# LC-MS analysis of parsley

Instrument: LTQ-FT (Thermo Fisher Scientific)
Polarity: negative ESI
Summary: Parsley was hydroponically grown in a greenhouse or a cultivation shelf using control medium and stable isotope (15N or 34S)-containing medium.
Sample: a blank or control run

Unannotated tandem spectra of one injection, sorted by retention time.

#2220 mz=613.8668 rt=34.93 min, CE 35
567.6929 (100), 595.7497 (88), 590.5029 (66), 285.2690 (60), 592.1507 (57), 569.3139 (45), 588.0148 (40), 545.9808 (25)

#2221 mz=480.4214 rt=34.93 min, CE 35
446.8704 (100), 437.1625 (97), 461.7010 (91), 436.3713 (91), 343.1055 (57), 448.6677 (55), 291.9790 (48), 435.0293 (41), 343.8620 (32), 336.0092 (28), 456.8297 (26), 416.7881 (26), 379.9570 (21), 413.0385 (21)

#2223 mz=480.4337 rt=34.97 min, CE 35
462.0889 (100), 433.8464 (81), 395.7804 (23), 435.9365 (23), 418.9362 (20), 406.8153 (19), 462.8136 (17), 443.9739 (15), 350.9350 (13), 418.1289 (12), 435.1530 (9)

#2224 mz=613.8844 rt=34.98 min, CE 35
582.0890 (100), 595.2377 (59), 604.2597 (22), 585.3362 (19), 567.4876 (18), 593.9952 (17), 423.9440 (16), 559.1016 (16), 559.7756 (13)

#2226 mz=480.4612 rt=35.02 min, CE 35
461.2270 (100), 462.3500 (66), 434.1782 (58), 457.2487 (47), 434.9752 (28), 382.0131 (27), 445.0027 (23), 472.3791 (23), 394.1267 (23), 450.1626 (22), 390.7503 (22), 416.9487 (16), 469.9777 (11), 389.7914 (11)

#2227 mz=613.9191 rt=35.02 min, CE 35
569.8298 (100), 590.9717 (97), 548.5156 (86), 595.5125 (74), 573.0204 (61), 604.4645 (44), 525.9883 (43), 303.2324 (39), 547.2838 (36), 484.9098 (29), 567.6265 (23), 546.1236 (17), 613.9222 (16)

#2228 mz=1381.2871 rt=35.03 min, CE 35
1343.6270 (100)

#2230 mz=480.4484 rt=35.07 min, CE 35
434.1365 (100), 463.0007 (70), 457.0052 (46), 461.9797 (42), 382.9240 (24), 380.1910 (23), 410.2038 (22), 390.9820 (21), 406.9197 (18), 435.2561 (15), 396.4037 (13), 361.1073 (10), 472.3455 (9), 301.2523 (9)

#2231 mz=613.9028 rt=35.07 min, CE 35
538.9374 (100), 568.0024 (73), 553.1287 (71), 599.7419 (64), 523.7790 (61), 470.5770 (34), 479.1148 (25)

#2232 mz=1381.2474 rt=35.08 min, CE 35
1258.8636 (100)

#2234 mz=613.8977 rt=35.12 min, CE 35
591.2624 (100), 567.8596 (71), 553.8665 (61), 590.3760 (57), 600.0909 (46), 570.5571 (44), 596.2435 (34), 555.2864 (19), 577.6402 (13), 514.9850 (10)

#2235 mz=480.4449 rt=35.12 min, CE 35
471.8603 (100), 435.1225 (62), 433.7977 (34), 439.3598 (23), 334.1324 (19), 463.0228 (17), 460.4904 (16), 386.2574 (13), 444.9321 (12), 462.1352 (12), 426.0565 (10), 263.0977 (9), 436.9195 (6)

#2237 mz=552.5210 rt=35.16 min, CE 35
319.1028 (100), 508.9515 (97), 533.8077 (85), 509.9117 (72), 543.5639 (65), 506.3676 (58), 195.1905 (55), 460.9354 (46), 424.0314 (44), 453.8691 (37), 505.7428 (33), 492.0900 (33), 484.8858 (33), 524.3748 (28), 507.2243 (28)

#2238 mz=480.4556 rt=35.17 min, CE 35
471.4301 (100), 435.8344 (83), 434.8144 (72), 417.8474 (55), 359.7439 (43), 461.7819 (39), 464.3163 (33), 294.2398 (31), 280.9430 (30), 433.7604 (27), 444.3977 (21), 437.8228 (19), 377.9446 (18), 310.8889 (17)

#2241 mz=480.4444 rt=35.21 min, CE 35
462.9897 (100), 461.8913 (77), 433.7601 (59), 411.8625 (58), 437.9608 (44), 399.2490 (42), 412.8091 (40), 432.4201 (36), 436.0738 (30), 435.1118 (27), 436.8596 (18)

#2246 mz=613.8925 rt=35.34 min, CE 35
570.5394 (100), 595.2231 (94), 572.5428 (93), 553.0334 (59), 568.0175 (44), 583.4412 (42)

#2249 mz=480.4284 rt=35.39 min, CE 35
461.7306 (100), 344.0773 (87), 422.7872 (77), 435.8860 (68), 462.3384 (38), 435.0942 (36), 457.1060 (27), 447.9103 (24), 384.3617 (22), 378.3083 (12), 448.9736 (12)

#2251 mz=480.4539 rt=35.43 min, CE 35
434.4732 (100), 436.9284 (99), 384.0589 (95), 450.5389 (94), 462.6805 (82), 290.1194 (71), 471.0096 (50), 334.1401 (42), 466.0481 (42), 461.9226 (40), 444.2416 (32), 461.2991 (31), 459.8485 (27), 281.2853 (25), 400.1133 (23), 435.3990 (23), 284.0106 (16)

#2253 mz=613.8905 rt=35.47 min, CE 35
567.8812 (100), 604.4066 (69), 595.7208 (46), 586.2170 (32), 568.8126 (24), 425.3037 (24), 541.9118 (19), 569.4225 (18), 533.8322 (16), 523.5634 (11)

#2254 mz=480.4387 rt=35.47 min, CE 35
436.8961 (100), 435.0464 (76), 469.9809 (56), 434.0161 (54), 471.2151 (36), 463.0294 (36), 451.7783 (30), 360.9482 (28), 397.9627 (27), 391.7999 (24), 334.9584 (23), 412.7317 (15), 360.1857 (13), 396.1401 (11)

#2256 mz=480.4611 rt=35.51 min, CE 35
433.9875 (100), 461.8461 (74), 463.0775 (62), 435.6643 (44), 366.3610 (31), 391.3296 (26), 416.1200 (25), 436.3980 (24), 403.9844 (20), 417.6992 (20), 470.7259 (16), 465.9857 (11), 389.8202 (10), 422.6819 (9), 384.7911 (9), 451.2688 (8)

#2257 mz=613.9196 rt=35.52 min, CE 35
571.4172 (100), 590.1678 (59), 586.1780 (57), 493.4100 (50), 567.0308 (41), 221.0068 (35), 526.0714 (22)

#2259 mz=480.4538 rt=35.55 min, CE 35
462.7640 (100), 406.8679 (55), 458.5244 (53), 412.6715 (51), 434.9146 (48), 417.9262 (44), 471.2964 (42), 457.2381 (41), 408.1884 (40), 433.8647 (39), 366.1802 (23), 359.9543 (22), 411.6814 (19), 438.1881 (16), 362.2545 (13), 420.1814 (12), 463.7080 (11), 389.1402 (10), 343.0325 (9)

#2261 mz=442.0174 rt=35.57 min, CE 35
406.4289 (100), 399.3021 (77), 397.8015 (58), 410.8923 (47), 422.0886 (39), 351.9053 (38), 396.0602 (32), 380.0198 (27), 368.0733 (26), 432.7537 (25), 369.7708 (22), 353.9764 (21), 282.9305 (19), 252.9882 (14)

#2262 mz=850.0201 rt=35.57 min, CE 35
803.4714 (100), 781.7302 (67), 804.3517 (61), 813.0427 (59), 758.6992 (45), 752.9743 (38), 778.8970 (33), 828.7968 (24), 720.6597 (21)

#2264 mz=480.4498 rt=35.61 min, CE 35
435.1034 (100), 422.4698 (91), 433.8652 (90), 462.2083 (87), 408.3381 (86), 470.8259 (66), 412.8810 (60), 405.8215 (55), 442.3276 (54), 456.9474 (49), 458.0171 (38), 261.1773 (32), 462.9375 (27), 472.4253 (25), 281.0655 (25), 267.3313 (25)

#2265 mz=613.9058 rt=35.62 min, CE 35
596.0239 (100), 577.6666 (58), 590.4443 (50), 586.6580 (47), 569.9163 (46), 596.9045 (41), 574.1310 (27), 571.3289 (26), 544.5802 (25), 591.2038 (23), 567.8909 (19)

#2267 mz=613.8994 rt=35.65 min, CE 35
604.8371 (100), 567.7990 (78), 595.8170 (55), 558.2687 (53), 272.2513 (49), 582.4488 (47), 400.1475 (17), 545.9504 (15), 575.8777 (12)

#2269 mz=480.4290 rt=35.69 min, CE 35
434.0436 (100), 436.0972 (50), 461.8062 (49), 310.0345 (39), 418.2693 (27), 395.8178 (22), 219.8643 (22), 422.0769 (21), 470.7729 (14), 463.7357 (10), 412.9348 (9), 429.9565 (8)

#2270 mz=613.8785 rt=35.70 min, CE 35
521.9357 (100), 596.1702 (88), 569.3903 (86), 545.9216 (75), 605.2639 (44), 467.0285 (44), 568.0556 (38), 603.4001 (33), 588.4294 (32), 576.0129 (28), 585.7680 (18), 570.1568 (16), 408.7609 (14), 598.0021 (13), 578.5952 (10)

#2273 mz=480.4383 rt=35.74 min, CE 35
461.6721 (100), 436.9031 (62), 434.9413 (50), 433.7857 (43), 391.8733 (41), 384.1750 (39), 458.2364 (35), 395.2110 (29), 462.5287 (24), 285.8661 (21), 343.9268 (21), 415.9523 (21), 405.9433 (15)

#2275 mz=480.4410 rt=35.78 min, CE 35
446.0781 (100), 392.9541 (74), 434.9225 (69), 461.6729 (55), 433.8376 (55), 436.7906 (50), 462.9363 (50), 394.8796 (36), 413.1930 (26), 396.1427 (26), 444.4358 (24), 452.9005 (19), 327.9911 (16), 470.7997 (13)

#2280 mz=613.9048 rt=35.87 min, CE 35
567.9301 (100), 585.8216 (56), 576.9891 (49), 590.3853 (34), 441.9743 (28), 514.5882 (24), 594.2739 (22), 592.0994 (21), 595.4434 (21), 339.9178 (20), 523.7792 (16)

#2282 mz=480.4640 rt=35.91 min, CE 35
434.2143 (100), 462.8895 (42), 436.0779 (33), 461.9579 (28), 458.0774 (21), 417.2050 (15), 364.9972 (12), 444.0321 (12), 393.0425 (8), 392.2473 (6), 460.2564 (6), 318.9852 (6), 421.7262 (6), 461.0536 (5), 284.1308 (5), 434.9342 (3)

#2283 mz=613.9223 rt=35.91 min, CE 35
595.5646 (100), 553.2591 (80), 545.8593 (64), 400.2114 (52), 467.4478 (27), 576.7009 (18), 596.3169 (12), 577.6962 (12), 599.9765 (10)

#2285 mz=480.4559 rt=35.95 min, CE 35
461.8911 (100), 433.9980 (25), 457.4265 (18), 423.9409 (16), 282.9655 (14), 391.9005 (12), 412.8242 (10), 449.0687 (8), 379.1040 (7), 355.2520 (5), 273.7916 (5)

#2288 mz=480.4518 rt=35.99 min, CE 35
434.4117 (100), 437.1989 (41), 393.1202 (40), 472.1574 (40), 420.0366 (36), 444.9915 (32), 391.0495 (28), 324.9211 (22), 361.1020 (21), 460.0568 (21), 462.3521 (16), 435.5056 (15), 223.9427 (12), 432.0636 (11), 465.0987 (11), 406.8442 (11)

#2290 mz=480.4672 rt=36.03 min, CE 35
433.8010 (100), 461.9967 (45), 465.2217 (35), 390.8516 (22), 317.1054 (21), 424.7806 (20), 404.2755 (20), 436.1504 (14), 442.8443 (14), 405.9665 (14), 460.7656 (12), 383.0531 (12), 435.2798 (11)

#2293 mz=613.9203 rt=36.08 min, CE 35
599.7872 (100), 545.8477 (97), 345.0878 (70), 590.9085 (47), 528.8652 (39), 595.8688 (39), 568.3477 (37), 582.4491 (27), 569.0847 (26), 271.2108 (22)

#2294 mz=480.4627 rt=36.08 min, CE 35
435.8155 (100), 457.8507 (100), 462.9913 (97), 461.8863 (93), 396.7992 (35), 461.1265 (34), 356.1767 (27), 368.8422 (23), 437.0727 (20), 465.8149 (15), 470.9642 (14), 375.2431 (13), 150.9735 (11), 438.8896 (10), 423.9150 (9)

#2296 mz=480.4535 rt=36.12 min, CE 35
461.9117 (100), 433.7749 (75), 471.7890 (52), 449.0177 (47), 435.0747 (34), 406.9594 (30), 436.9703 (22), 400.4626 (15), 409.0116 (14), 451.3521 (13), 399.0455 (13), 436.0941 (12), 417.9232 (9), 324.0770 (7), 411.7452 (7), 459.0071 (7), 350.2607 (5)

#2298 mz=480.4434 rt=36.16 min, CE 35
461.9002 (100), 471.3716 (91), 433.8206 (83), 457.3698 (46), 437.1286 (42), 383.7370 (23), 462.9370 (16), 411.9236 (15), 452.8168 (14), 274.0245 (7)

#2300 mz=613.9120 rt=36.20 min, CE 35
542.3351 (100), 590.9000 (81), 567.9219 (75), 571.0447 (44), 467.8824 (32), 551.7822 (32), 457.9368 (29), 520.3945 (24), 467.0599 (11)

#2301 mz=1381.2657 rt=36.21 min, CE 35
1128.0146 (100), 1145.2786 (100)

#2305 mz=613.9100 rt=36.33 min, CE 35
567.9202 (100), 560.4828 (99), 574.3703 (93), 576.3528 (89), 585.6981 (85), 530.1483 (77), 581.7750 (57), 522.0656 (55), 595.8080 (50), 590.2176 (50), 306.8092 (39), 604.9598 (38), 591.1089 (29), 539.4498 (24)

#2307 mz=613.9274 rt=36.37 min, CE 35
604.8631 (100), 590.6734 (37), 595.2105 (35), 567.9103 (33), 545.7441 (20), 604.2120 (14), 241.0132 (10), 502.0508 (6), 560.4564 (6), 507.4014 (6), 598.8758 (6)

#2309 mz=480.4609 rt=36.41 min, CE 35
462.0444 (100), 433.9379 (71), 436.7588 (64), 435.0035 (55), 462.7255 (32), 452.8955 (31), 292.9428 (27), 439.3828 (25), 420.1487 (25), 460.8695 (21), 350.1412 (18), 441.9576 (18), 445.2652 (13), 408.8701 (13), 426.2393 (9)

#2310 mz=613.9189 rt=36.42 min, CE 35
570.5084 (100), 590.6014 (95), 595.8791 (85), 599.6171 (75), 546.9944 (54), 522.3129 (44), 529.1871 (43), 537.8806 (41), 557.3421 (35), 604.2098 (32), 567.6777 (29), 571.3487 (29)

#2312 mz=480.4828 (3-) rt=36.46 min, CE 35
461.9119 (100), 435.4178 (87), 434.1021 (76), 466.0030 (47), 393.1292 (47), 433.1180 (35), 456.8385 (34), 407.1930 (28), 443.7268 (22), 418.4257 (21), 463.3534 (20), 398.8109 (20), 412.1300 (19), 471.8101 (16), 279.9224 (16), 233.3716 (15), 448.1167 (14), 445.3089 (12), 408.1297 (10)

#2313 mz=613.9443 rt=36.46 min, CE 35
551.4362 (100), 567.5987 (60), 549.9979 (30), 570.2325 (26), 613.9362 (23), 590.6495 (11), 599.3798 (10), 523.2973 (9), 552.8121 (9), 532.4861 (6)

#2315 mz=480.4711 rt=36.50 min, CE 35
462.4925 (100), 433.6823 (31), 443.9464 (26), 472.0311 (12), 258.2429 (11), 436.1848 (11), 279.8631 (7), 413.2809 (7), 434.4262 (6), 423.9204 (5)

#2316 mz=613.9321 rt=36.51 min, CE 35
545.8752 (100), 567.3614 (98), 582.5206 (52), 581.5147 (52), 570.5887 (50), 568.2365 (48), 569.7763 (39), 526.1146 (34), 496.4484 (34), 605.5892 (28), 595.6783 (27), 551.0449 (26), 528.6784 (14), 401.1380 (14)

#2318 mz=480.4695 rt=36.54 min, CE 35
462.1935 (100), 462.9488 (44), 472.3101 (38), 435.8596 (26), 421.4231 (22), 380.1530 (19), 465.5384 (16), 434.0333 (15), 434.8813 (14), 431.4770 (13), 369.0026 (12), 400.2744 (10)

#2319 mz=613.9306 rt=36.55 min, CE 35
568.9410 (100), 595.6735 (55), 604.3398 (31), 463.9243 (31), 590.4217 (30), 594.3294 (28), 605.3030 (25), 567.9347 (17), 551.0439 (14), 599.8767 (13), 584.5593 (11)

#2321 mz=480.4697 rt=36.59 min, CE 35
433.8900 (100), 436.0163 (98), 461.7226 (77), 434.6729 (66), 393.4566 (63), 426.8908 (60), 358.1716 (49), 293.1583 (48), 439.2742 (46), 443.8799 (40), 404.8619 (32), 355.3858 (29), 440.1743 (29), 379.2223 (28), 462.9433 (28), 452.3915 (24), 391.9993 (24), 405.6784 (20), 454.8137 (16)

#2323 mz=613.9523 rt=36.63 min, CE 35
604.8867 (100), 591.7538 (71), 569.4052 (51), 560.0289 (47), 567.8309 (44), 545.7072 (40), 591.0429 (37), 578.3290 (31), 518.1037 (28), 590.2684 (27), 525.4472 (24), 539.6743 (20), 257.2115 (14), 582.9719 (13), 461.9147 (13), 414.1321 (12)

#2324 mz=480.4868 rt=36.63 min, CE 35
435.9469 (100), 437.3191 (75), 462.2763 (59), 457.7420 (58), 433.8677 (52), 412.9266 (37), 471.3814 (35), 384.1056 (34), 472.3040 (34), 462.9832 (27), 434.9550 (22), 419.4398 (13), 394.6679 (11), 422.7115 (11)

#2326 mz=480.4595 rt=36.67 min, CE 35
433.8948 (100), 470.9018 (46), 457.2308 (30), 460.8405 (30), 437.2788 (25), 405.4705 (20), 434.9999 (19), 223.2103 (19), 384.9840 (19), 465.8681 (17), 331.2469 (17), 418.3255 (15), 444.1602 (14), 449.8635 (14), 423.0576 (13), 463.0654 (13), 433.0528 (13), 347.1883 (11), 436.0141 (7)

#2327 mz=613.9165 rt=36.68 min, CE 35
591.0396 (100), 604.8632 (96), 592.0192 (65), 567.2160 (40), 584.7446 (38), 470.1745 (34), 556.6321 (26), 569.8221 (23), 595.4083 (16), 596.2878 (16), 569.0331 (15), 583.5327 (12), 568.0524 (9)

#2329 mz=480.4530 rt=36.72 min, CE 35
435.4412 (100), 461.6588 (69), 462.8653 (47), 457.2976 (32), 280.1676 (31), 434.0796 (26), 419.2834 (25), 412.7262 (22), 384.0674 (11), 452.1900 (9), 436.1034 (7)

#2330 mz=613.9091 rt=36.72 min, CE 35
552.6999 (100), 570.8961 (98), 605.9916 (81), 595.8120 (80), 581.5121 (46), 471.2280 (43), 590.2286 (40), 541.9907 (37), 590.8929 (28), 588.5285 (21), 594.2730 (21)

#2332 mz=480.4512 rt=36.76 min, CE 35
435.8120 (100), 473.3392 (86), 461.9217 (79), 350.2513 (28), 283.3052 (27), 463.3120 (23), 436.6645 (20), 437.3967 (19), 434.2889 (18), 405.8793 (18), 238.9087 (17)

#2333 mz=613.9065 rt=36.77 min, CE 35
523.2628 (100), 567.8702 (55), 578.0172 (17)
